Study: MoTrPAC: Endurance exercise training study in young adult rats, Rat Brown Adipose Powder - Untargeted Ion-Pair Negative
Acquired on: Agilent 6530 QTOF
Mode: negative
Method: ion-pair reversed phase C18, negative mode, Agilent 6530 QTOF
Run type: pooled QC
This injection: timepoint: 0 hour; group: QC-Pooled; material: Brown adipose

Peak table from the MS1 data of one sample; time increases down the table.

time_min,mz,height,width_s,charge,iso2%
6.32,199.969,2.4e3,4,-,-
6.33,817.030,3.0e3,8,1,-
6.33,1073.003,2.5e3,6,1,-
6.35,1061.092,5.7e3,9,1,16
6.35,477.032,2.7e3,6,1,-
6.37,358.948,7.0e3,13,1,-
6.37,694.043,5.0e3,6,1,-
6.37,647.031,2.4e3,5,-,-
6.37,954.070,2.2e3,5,1,-
6.38,1010.027,6.1e3,8,1,-
6.38,311.039,2.5e3,9,-,-
6.38,243.969,2.1e3,7,-,-
6.38,188.950,2.1e3,5,-,-
6.40,442.042,2.4e3,5,-,-
6.42,182.013,2.5e3,8,-,-
6.43,133.053,5.1e3,6,-,-
6.45,279.060,5.7e3,7,-,-
6.45,352.063,5.1e3,6,-,-
6.45,410.047,4.4e3,11,-,-
6.45,316.037,4.1e3,9,-,-
6.45,313.052,3.2e3,12,-,-
6.47,346.047,6.1e3,6,-,-
6.47,201.038,5.8e3,9,-,-
6.47,273.987,4.7e3,7,-,-
6.47,458.059,3.8e3,6,1,-
6.47,385.057,3.0e3,6,-,-
6.47,144.030,2.9e3,10,-,-
6.47,275.983,2.8e3,6,-,-
6.47,391.073,2.6e3,4,-,-
6.47,497.070,2.2e3,6,-,-
6.48,256.058,4.4e3,6,-,-
6.48,277.025,4.2e3,10,-,-
6.48,419.051,3.8e3,9,1,-
6.48,353.992,2.3e3,6,-,-
6.48,389.037,2.2e3,7,-,-
6.48,314.980,2.1e3,7,-,-
6.48,247.994,2.0e3,7,-,-
6.50,387.082,9.2e3,6,1,-
6.50,359.027,3.7e3,9,-,-
6.50,171.028,3.0e3,12,-,-
6.50,324.087,2.6e3,6,-,-
6.50,381.108,2.5e3,6,-,-
6.50,428.055,2.3e3,7,-,-
6.50,286.968,2.2e3,12,-,-
6.52,329.017,5.0e3,9,-,-
6.52,411.021,3.3e3,5,-,-
6.52,368.973,3.2e3,8,-,-
6.52,287.052,2.6e3,5,-,-
6.52,441.028,2.4e3,9,-,-
6.52,450.977,2.3e3,6,-,-
6.52,111.020,2.1e3,6,-,-
6.53,247.014,5.2e3,9,-,-
6.53,371.005,2.4e3,8,-,-
6.53,155.002,2.2e3,13,-,-
6.53,463.013,2.0e3,5,-,-
6.55,299.006,7.1e3,14,-,-
6.55,204.966,3.6e3,10,-,-
6.55,306.952,2.5e3,8,-,-
6.55,469.006,2.2e3,6,-,-
6.56,311.099,8.9e3,5,-,-
6.56,333.081,4.9e3,6,-,-
6.56,316.980,4.2e3,14,-,-
6.56,388.957,4.2e3,8,-,-
6.56,276.941,4.1e3,11,-,-
6.56,236.972,3.4e3,17,-,-
6.56,398.981,3.3e3,13,-,-
6.56,385.001,3.2e3,6,-,-
6.56,571.039,2.9e3,5,-,-
6.56,579.074,2.8e3,7,-,-
6.56,453.036,2.5e3,8,-,-
6.56,453.005,2.4e3,5,-,-
6.56,392.966,2.4e3,17,-,-
6.56,318.976,2.1e3,10,-,-
6.58,234.976,7.4e3,16,-,-
6.58,358.949,6.3e3,12,-,-
6.58,549.062,5.8e3,6,-,-
6.58,555.082,5.3e3,5,-,-
6.58,122.976,5.2e3,14,-,-
6.58,346.296,3.4e3,18,1,-
6.58,377.055,3.3e3,8,-,-
6.58,196.028,3.2e3,4,-,-
6.58,408.992,3.2e3,7,-,-
6.58,480.983,3.0e3,11,-,-
6.58,297.084,2.5e3,5,-,-
6.58,267.110,2.5e3,4,-,-
6.58,601.046,2.5e3,7,-,-
6.58,300.039,2.4e3,12,-,-
6.58,400.972,2.3e3,16,-,-
6.58,200.955,2.2e3,9,-,-
6.58,347.045,2.1e3,6,-,-
6.60,525.075,6.9e3,7,-,-
6.60,364.967,6.0e3,6,-,-
6.60,307.071,5.2e3,8,-,-
6.60,531.091,4.0e3,5,-,-
6.60,577.056,3.2e3,6,-,-
6.60,547.051,3.1e3,5,-,-
6.60,515.102,2.1e3,6,-,-
6.60,475.018,2.1e3,10,-,-
6.61,393.089,8.4e3,6,1,-
6.61,334.018,6.1e3,5,-,-
6.61,214.083,5.8e3,7,-,-
6.61,283.066,5.0e3,5,-,-
6.61,374.991,3.9e3,12,-,-
6.61,491.109,3.5e3,5,-,-
6.61,315.096,3.3e3,6,-,-
6.61,92.929,3.3e3,6,-,-
6.61,493.109,2.8e3,5,-,-
6.61,363.010,2.6e3,10,-,-
6.61,391.079,2.2e3,8,-,-
6.61,621.024,2.0e3,5,-,-
6.63,361.072,8.5e3,7,-,-
6.63,431.147,8.2e3,5,1,54
6.63,443.074,7.0e3,8,1,91
6.63,409.166,6.7e3,4,-,-
6.63,485.089,5.5e3,7,-,-
6.63,487.089,5.0e3,6,-,-
6.63,507.133,4.9e3,4,-,-
6.63,381.035,4.8e3,7,-,-
6.63,429.154,4.2e3,6,-,-
6.63,323.040,4.0e3,6,-,-
6.63,314.008,3.9e3,7,-,-
6.63,132.924,3.9e3,12,-,-
6.63,663.083,3.8e3,6,1,-
6.63,325.035,3.3e3,5,-,-
6.63,620.161,3.3e3,7,-,-
6.63,411.160,3.2e3,4,-,-
6.63,545.089,2.7e3,4,-,-
6.63,369.084,2.7e3,8,-,-
6.63,407.171,2.7e3,5,-,-
6.63,445.008,2.6e3,14,-,-
6.63,301.057,2.4e3,4,-,-
6.63,347.012,2.4e3,5,-,-
6.63,225.064,2.3e3,4,-,-
6.63,591.129,2.1e3,4,-,-
6.63,451.084,2.1e3,6,-,-
6.63,513.151,2.1e3,4,-,-
6.65,363.066,9.7e3,6,1,-
6.65,141.017,5.9e3,14,-,-
6.65,589.137,3.8e3,5,-,-
6.65,117.929,2.9e3,11,-,-
6.65,146.983,2.8e3,12,-,-
6.65,367.088,2.6e3,7,-,-
6.65,399.024,2.6e3,5,-,-
6.65,520.994,2.3e3,7,-,-
6.65,264.045,2.2e3,8,-,-
6.65,124.008,2.2e3,14,-,-
6.65,309.062,2.0e3,6,-,-
6.65,277.180,2.0e3,14,-,-
6.66,423.001,4.8e3,11,-,-
6.66,423.023,3.5e3,4,-,-
6.66,340.994,3.5e3,11,-,-
6.66,99.926,2.8e3,10,-,-
6.66,505.002,2.6e3,9,-,-
6.66,361.976,2.2e3,5,-,-
6.66,521.050,2.2e3,5,-,-
6.68,341.024,5.3e3,16,-,-
6.68,457.053,3.8e3,5,-,-
6.68,419.053,3.8e3,4,-,-
6.68,385.048,3.6e3,8,-,-
6.68,461.045,3.2e3,10,-,-
6.68,401.023,2.8e3,6,-,-
6.68,483.026,2.5e3,8,-,-
6.68,587.135,2.5e3,6,-,-
6.68,458.057,2.3e3,6,-,-
6.70,356.996,5.1e3,7,-,-
6.70,477.015,3.7e3,6,-,-
6.70,438.995,3.3e3,8,-,-
6.70,397.079,3.2e3,3,-,-
6.70,455.031,3.2e3,5,-,-
6.70,403.038,2.8e3,7,-,-
6.70,514.984,2.4e3,6,-,-
6.71,453.018,9.3e3,6,1,-
6.71,274.992,5.1e3,8,-,-
6.71,432.982,5.0e3,6,-,-
6.71,290.966,4.6e3,7,-,-
6.71,672.941,3.3e3,6,-,-
6.71,283.021,3.2e3,6,-,-
6.71,647.014,2.8e3,6,-,-
6.71,389.005,2.7e3,8,-,-
6.71,468.990,2.5e3,5,-,-
6.71,841.007,2.3e3,4,-,-
6.71,478.949,2.3e3,8,-,-
6.71,641.000,2.1e3,4,-,-
6.71,390.932,2.0e3,7,-,-
6.73,367.022,6.6e3,4,-,-
6.73,819.028,5.9e3,5,1,-
6.73,752.994,5.1e3,7,-,-
6.73,464.927,4.1e3,7,1,-
6.73,580.982,3.4e3,6,-,-
6.73,437.058,3.4e3,4,-,-
6.73,408.968,3.3e3,6,-,-
6.73,288.943,3.2e3,8,-,-
6.73,560.016,3.0e3,6,-,-
6.73,768.963,3.0e3,7,-,-
6.73,1179.020,2.9e3,4,-,-
6.73,308.930,2.5e3,5,-,-
6.73,946.990,2.4e3,7,-,-
6.73,917.001,2.3e3,6,-,-
6.73,866.939,2.1e3,6,-,-
6.73,534.187,2.1e3,6,-,-
